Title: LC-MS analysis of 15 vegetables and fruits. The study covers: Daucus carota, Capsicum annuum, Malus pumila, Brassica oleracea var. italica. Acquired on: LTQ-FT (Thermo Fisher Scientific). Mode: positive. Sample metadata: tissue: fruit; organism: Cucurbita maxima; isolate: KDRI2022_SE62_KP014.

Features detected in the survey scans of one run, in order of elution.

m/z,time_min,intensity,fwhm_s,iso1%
298.186,26.08,2.0e5,14,12
527.230,26.08,8.4e4,14,25
275.110,26.08,7.4e4,14,-
291.084,26.08,6.6e4,14,-
558.160,26.08,5.7e4,14,37
253.128,26.13,1.5e5,17,-
457.133,26.40,1.5e5,32,23
439.123,26.40,7.2e4,32,24
474.159,26.40,7.0e4,32,23
372.186,26.69,6.3e4,15,-
429.186,26.80,7.7e4,15,19
457.133,27.08,2.9e5,17,21
439.123,27.08,1.4e5,17,22
474.160,27.08,1.2e5,17,21
253.118,27.18,1.4e5,33,16
304.139,27.23,1.3e5,19,14
443.158,27.57,7.5e4,27,19
399.185,27.79,7.2e4,17,-
253.118,27.85,2.8e5,22,12
413.143,27.85,8.0e4,22,17
395.133,27.93,1.7e5,22,20
430.170,27.93,7.7e4,22,19
210.076,28.44,1.7e5,19,12
251.102,28.44,6.3e4,16,11
367.149,28.50,5.9e4,17,17
590.244,29.06,6.1e4,17,32
520.237,29.16,1.5e5,16,25
166.086,29.21,6.2e5,24,10
207.112,29.21,1.6e5,20,13
420.126,29.21,1.3e5,33,20
677.019,29.21,8.7e4,24,-
675.748,29.21,6.8e4,24,-
614.738,29.21,6.6e4,24,-
673.218,29.21,6.4e4,24,-
622.213,29.21,5.5e4,16,-
547.248,29.26,1.2e6,17,29
382.170,29.26,4.5e5,17,17
404.152,29.26,1.3e5,33,15
785.315,29.26,9.4e4,14,-
634.221,29.26,6.6e4,17,-
384.187,29.39,1.3e5,12,18
384.114,29.74,8.6e4,28,17
583.287,30.18,9.1e5,16,-
583.036,30.18,7.9e5,16,78
583.788,30.18,2.8e5,16,-
777.046,30.18,1.5e5,16,121
778.047,30.18,5.5e4,16,-
220.118,30.27,1.1e5,23,10
428.140,30.82,1.9e5,31,20
686.669,30.94,5.7e4,14,105
267.134,31.13,1.1e5,20,14
392.148,32.22,5.6e4,33,21
398.201,32.39,9.8e4,22,19
370.170,32.39,6.9e4,22,18
335.133,32.39,5.6e4,22,14
474.172,32.51,2.5e5,34,24
929.934,32.64,1.9e5,19,92
620.293,32.64,1.1e5,19,92
298.096,32.83,3.0e5,21,12
448.193,33.00,1.5e5,35,21
413.141,33.08,9.3e4,23,-
441.189,33.64,7.5e4,18,19
517.217,33.84,1.4e5,18,30
487.170,33.90,8.4e4,18,24
573.263,33.96,5.3e4,17,27
205.097,34.04,9.0e5,25,12
409.186,34.04,1.8e5,17,25
585.264,34.04,1.7e5,17,28
188.070,34.04,1.5e5,20,11
601.260,34.18,6.4e4,16,-
649.296,34.25,5.7e4,14,-
607.249,34.31,4.7e5,17,34
538.231,34.40,6.5e4,13,23
265.143,34.46,9.9e4,19,15
441.115,34.57,1.3e5,37,22
858.222,34.57,1.3e5,19,75
822.338,34.57,1.3e5,19,33
623.209,34.57,6.4e4,19,60
832.269,34.57,5.8e4,15,77
805.311,34.57,5.4e4,15,34
420.186,34.60,1.9e6,24,21
448.217,34.60,4.9e5,24,24
537.196,34.60,2.0e5,15,30
464.212,34.60,1.2e5,24,24
425.141,34.60,1.2e5,31,19
829.268,34.60,1.0e5,19,43
403.196,34.82,8.0e4,17,19
346.149,34.97,1.6e5,21,18
342.175,35.30,1.2e5,20,14
393.154,35.44,1.9e5,20,19
416.170,35.44,1.6e5,20,22
367.211,35.44,1.5e5,17,23
821.322,35.44,1.3e5,17,41
375.143,35.44,1.2e5,20,20
564.301,35.44,8.8e4,20,26
585.231,35.44,8.4e4,17,23
385.222,35.44,6.3e4,20,-
434.180,35.44,5.6e4,17,23
398.201,35.51,1.1e5,31,16
426.233,35.51,5.7e4,27,21
676.273,35.63,8.7e4,14,34
456.172,35.63,6.4e4,19,23
365.195,35.89,1.4e5,17,21
562.285,35.89,1.2e5,17,30
295.128,35.89,1.0e5,21,14
383.206,35.89,9.9e4,22,23
427.157,35.89,6.9e4,17,13
674.301,35.97,1.9e5,18,36
657.275,35.97,7.6e4,18,40
495.222,35.97,5.7e4,18,24
398.201,36.04,5.3e4,27,18
351.216,36.12,3.0e5,18,23
548.306,36.12,1.7e5,18,29
333.206,36.12,7.9e4,18,24
349.200,36.20,5.6e4,18,-
408.179,36.27,1.4e5,18,17
676.275,36.56,6.0e4,15,34
584.254,36.73,5.3e4,15,27
496.203,36.80,8.4e4,16,24
420.186,36.88,2.2e5,17,20
448.217,36.88,9.7e4,17,22
406.163,37.14,4.5e5,27,18
441.232,37.24,1.2e5,16,24
762.273,37.28,8.3e4,17,36
691.316,37.69,1.1e5,15,35
423.179,37.90,1.2e5,15,22
344.134,37.90,1.0e5,21,16
441.232,37.90,7.7e4,16,20
675.188,37.90,7.1e4,21,31
468.237,37.90,6.6e4,18,22
820.316,38.00,1.1e5,14,41
450.196,38.05,6.8e4,17,20
434.201,38.27,1.5e6,21,22
462.233,38.27,3.5e5,21,26
439.157,38.27,1.2e5,23,21
478.228,38.27,9.2e4,23,23
537.196,38.27,8.2e4,14,31
850.368,38.27,7.6e4,18,42
886.254,38.27,6.6e4,18,75
857.301,38.27,6.1e4,18,45
400.217,38.32,1.2e5,17,15
455.131,38.32,1.1e5,26,23
816.385,38.32,6.6e4,14,37
613.270,38.60,2.3e5,12,29
630.296,38.60,5.8e4,12,32
691.316,38.65,2.6e5,16,35
404.227,38.65,7.2e4,56,21
367.211,38.71,6.8e4,17,24
369.190,38.95,1.8e5,20,22
486.215,38.95,6.9e4,16,24
778.330,39.09,5.0e5,13,42
675.321,39.09,2.6e5,16,37
657.312,39.09,6.6e4,16,40
692.349,39.09,5.9e4,16,-
409.183,39.22,1.3e5,18,23
425.157,39.22,1.1e5,18,24
811.351,39.22,6.0e4,18,39
387.201,39.28,3.5e6,18,22
432.259,39.28,4.1e5,27,23
773.394,39.28,2.9e5,14,42
790.421,39.28,2.5e5,18,43
795.376,39.28,2.0e5,18,41
207.138,39.28,1.4e5,18,13
225.148,39.28,8.7e4,18,15
536.233,39.39,1.4e5,14,25
557.162,39.39,6.9e4,16,24
443.190,39.61,9.3e4,16,22
486.215,39.72,6.6e4,19,27
575.233,39.92,7.7e5,24,31
413.180,39.92,1.2e5,24,21
431.190,39.92,1.2e5,24,20
610.270,39.99,2.9e5,23,29
269.138,40.07,6.9e4,17,-
490.170,40.38,8.3e4,19,27
681.275,40.69,2.1e5,20,37
412.217,40.69,1.6e5,20,20
569.320,40.85,2.4e5,15,61
469.181,40.94,6.7e4,21,-
741.223,41.02,2.2e6,20,38
595.166,41.02,1.8e5,20,-
771.233,41.18,7.4e6,19,38
829.351,41.18,7.7e5,19,45
625.177,41.18,5.3e5,19,31
317.065,41.18,9.1e4,14,-
479.118,41.18,8.6e4,14,24
349.201,41.18,7.6e4,19,-
529.265,41.18,6.4e4,19,-
473.200,41.42,5.7e4,21,26
383.206,41.93,5.9e5,23,23
408.223,41.93,5.8e4,15,-
681.275,42.15,1.3e5,17,39
673.305,42.22,9.8e4,13,-
683.291,42.22,8.5e4,44,36
691.316,42.22,6.7e4,13,33
389.216,42.26,9.1e4,21,19
657.311,42.26,7.3e4,17,34
452.285,42.26,5.5e4,21,23
550.249,42.31,1.1e5,17,25
473.201,42.37,5.3e5,18,24
518.259,42.37,7.3e4,23,24
665.281,42.44,2.6e5,20,38
422.201,42.44,8.9e4,20,-
512.205,42.60,2.6e5,19,27
611.160,42.60,9.0e4,19,-
410.202,43.06,5.7e4,25,19
503.191,43.21,9.2e4,22,28
667.296,43.28,2.5e5,22,39
689.279,43.28,8.4e4,22,39
712.354,43.28,5.5e4,22,42
469.181,43.35,3.5e5,16,23
486.208,43.35,8.0e4,16,28
675.321,43.57,4.1e5,16,35
657.311,43.57,3.0e5,23,36
692.348,43.57,1.5e5,19,33
639.301,43.57,5.6e4,16,36
513.269,43.62,2.0e5,16,27
443.169,43.62,1.6e5,16,25
351.216,43.62,1.2e5,14,25
530.296,43.62,1.2e5,16,28
333.206,43.62,1.1e5,16,19
625.176,43.75,1.2e5,17,-
827.334,43.75,8.5e4,20,43
667.297,43.90,2.5e5,19,38
544.275,43.90,1.2e5,19,-
365.195,43.90,1.0e5,19,-
406.243,44.14,3.6e5,20,22
434.274,44.14,1.2e5,20,21
209.153,44.14,7.3e4,20,-
375.165,44.58,8.1e4,17,21
460.217,44.66,6.5e4,20,19
728.276,44.72,2.9e5,16,38
549.197,44.72,2.3e5,16,31
432.186,44.72,1.9e5,16,20
397.149,44.72,1.7e5,16,21
307.102,44.72,8.3e4,21,13
415.159,44.72,5.4e4,16,-
595.166,44.78,1.9e5,20,28
705.253,44.85,1.4e5,21,42
252.087,44.85,5.8e4,26,-
667.296,44.92,3.1e6,40,39
712.355,44.92,3.5e5,31,42
689.279,44.92,3.5e5,21,40
683.291,44.92,6.8e4,39,36
404.228,44.99,5.6e4,18,-
625.176,45.16,4.4e6,19,32
479.118,45.16,8.6e4,19,-
317.065,45.16,6.8e4,14,-
665.281,45.24,2.6e5,23,42
444.222,45.31,2.9e5,23,21
265.143,45.31,2.7e5,23,16
427.196,45.31,7.4e4,23,-
247.133,45.31,6.7e4,23,-
472.254,45.38,2.4e5,23,27
449.178,45.38,1.5e5,22,21
465.152,45.38,7.0e4,22,30
535.275,45.68,5.8e4,21,27
681.275,45.90,6.0e4,24,34
371.206,45.99,4.7e5,33,21
665.281,45.99,2.0e5,20,39
416.264,45.99,1.1e5,24,22
369.190,46.16,1.3e5,18,21
377.180,46.20,6.0e4,17,20
269.138,46.30,9.2e4,16,14
448.217,46.30,7.4e4,16,22
695.292,46.36,1.6e5,29,42
667.296,46.56,2.0e5,20,38
416.264,46.56,6.2e4,27,23
371.206,46.70,1.5e5,23,19
742.290,46.86,2.6e5,15,36
499.181,46.86,2.4e5,22,23
563.212,46.86,2.2e5,15,30
747.246,46.86,5.6e4,18,38
373.222,47.07,1.2e5,20,20
492.243,47.15,3.2e5,18,26
497.199,47.15,7.9e4,22,23
513.172,47.15,6.7e4,22,-
520.275,47.15,6.2e4,18,-
665.281,47.32,8.7e5,19,38
681.276,47.32,8.4e4,24,40
388.160,47.47,6.6e4,19,-
667.295,47.64,5.6e5,21,39
689.278,47.64,9.9e4,21,38
712.354,47.64,9.5e4,21,42
441.245,47.64,6.3e4,21,-
436.290,47.64,6.0e4,21,-
705.252,47.64,5.4e4,21,33
446.202,47.72,1.5e5,21,-
411.165,47.72,1.2e5,21,22
307.102,47.72,5.5e4,21,-
679.297,47.81,2.6e5,16,38
701.279,47.81,9.3e4,16,-
677.281,47.81,8.7e4,21,43
689.279,48.08,7.2e4,25,43
667.296,48.16,5.3e5,20,38
712.354,48.16,1.1e5,20,39
770.285,48.41,6.7e4,16,38
491.227,48.76,7.1e4,16,30
832.359,48.76,5.9e4,16,43
440.248,48.80,1.9e5,18,22
457.206,48.85,5.9e5,44,25
502.264,48.85,5.9e4,26,26
455.191,49.01,1.1e5,18,25
515.248,49.15,1.0e5,18,29
679.297,49.31,2.4e6,19,41
701.279,49.31,2.1e5,19,42
724.353,49.31,1.3e5,24,40
717.252,49.31,1.1e5,19,45
665.281,49.63,2.1e5,20,38
677.281,49.63,1.6e5,20,43
459.222,49.72,1.4e5,23,26
795.343,49.80,1.8e5,23,47
457.206,49.97,2.9e5,19,24
419.263,50.15,6.5e4,16,21
441.245,50.15,6.0e4,16,-
442.265,50.33,2.1e5,15,21
665.280,50.45,1.6e5,19,41
478.228,50.73,1.0e5,17,22
443.190,50.73,6.2e4,17,26
784.302,51.01,1.2e5,17,41
549.196,51.20,7.4e5,15,30
566.222,51.20,6.0e5,18,31
677.281,51.20,5.0e5,18,40
587.152,51.20,1.1e5,25,32
571.178,51.20,7.4e4,22,31
387.143,51.20,5.7e4,15,25
693.276,51.20,5.3e4,22,40
639.191,51.60,6.0e4,15,26
579.206,51.83,6.7e4,14,35
596.233,51.88,7.7e4,14,32
599.232,52.07,9.0e4,16,31
495.222,52.15,2.0e5,16,29
477.211,52.15,1.9e5,16,26
674.301,52.15,1.8e5,16,32
500.227,52.15,6.8e4,16,30
651.302,52.43,2.0e5,19,38
651.301,53.00,1.6e5,17,40
207.159,53.31,5.9e4,24,11
649.286,53.99,5.3e4,19,38
563.212,54.36,2.1e5,20,33
580.238,54.36,1.8e5,20,31
601.167,54.36,8.1e4,20,30
585.194,54.36,5.7e4,20,37
633.291,55.81,3.3e5,22,40
645.291,60.51,5.8e4,17,41
316.284,64.83,6.3e4,16,17
856.452,67.45,1.4e5,17,41
821.415,67.45,1.2e5,17,42
839.426,67.45,5.8e4,17,49
856.451,68.69,9.3e4,16,41
228.195,70.56,8.4e4,36,16
694.400,71.89,4.6e5,19,37
677.373,71.89,3.0e5,19,37
353.268,71.89,2.0e5,19,25
659.364,71.89,1.8e5,19,32
699.356,71.89,1.6e5,26,35
497.310,71.89,1.2e5,19,28
715.329,71.89,7.4e4,26,34
515.321,71.89,5.5e4,19,27
485.287,72.12,2.0e5,98,26
418.222,72.61,1.3e5,35,24
432.238,72.61,6.9e4,35,27
387.180,72.65,6.9e5,28,24
404.206,72.65,4.4e5,28,26
811.308,72.65,1.4e5,20,50
409.162,72.65,5.4e4,32,27
790.379,72.69,4.7e5,20,49
425.136,72.69,1.0e5,28,26
249.206,72.73,2.1e5,40,14
271.188,72.73,8.6e4,40,15
694.399,73.20,3.8e5,16,34
677.373,73.25,2.6e5,20,36
353.268,73.25,1.7e5,20,23
515.321,73.25,7.3e4,20,35
699.355,73.31,2.4e5,20,35
715.328,73.31,1.1e5,17,-
929.450,73.37,1.8e5,17,57
253.085,73.42,1.8e7,28,18
964.822,73.42,8.8e4,32,-
737.365,73.42,7.2e4,22,-
505.163,73.49,1.1e6,21,33
650.176,73.49,2.1e5,21,104
776.719,73.49,7.0e4,18,-
673.217,73.56,1.6e5,28,-
675.748,73.56,1.5e5,28,-
750.202,73.56,1.3e5,28,-
747.087,73.56,1.1e5,28,-
967.412,73.56,8.9e4,28,-
524.136,73.56,7.4e4,18,-
677.019,73.62,2.0e5,28,-
614.739,73.62,1.6e5,25,-
612.644,73.62,1.3e5,28,-
671.959,73.62,1.2e5,22,-
962.241,73.62,9.9e4,36,-
674.480,73.62,9.4e4,28,-
610.564,73.62,7.8e4,32,-
615.789,73.62,6.3e4,28,-
480.288,73.62,5.5e4,22,-
476.276,73.86,1.1e6,19,26
277.179,73.86,1.5e5,23,21
262.143,73.86,5.5e4,19,-
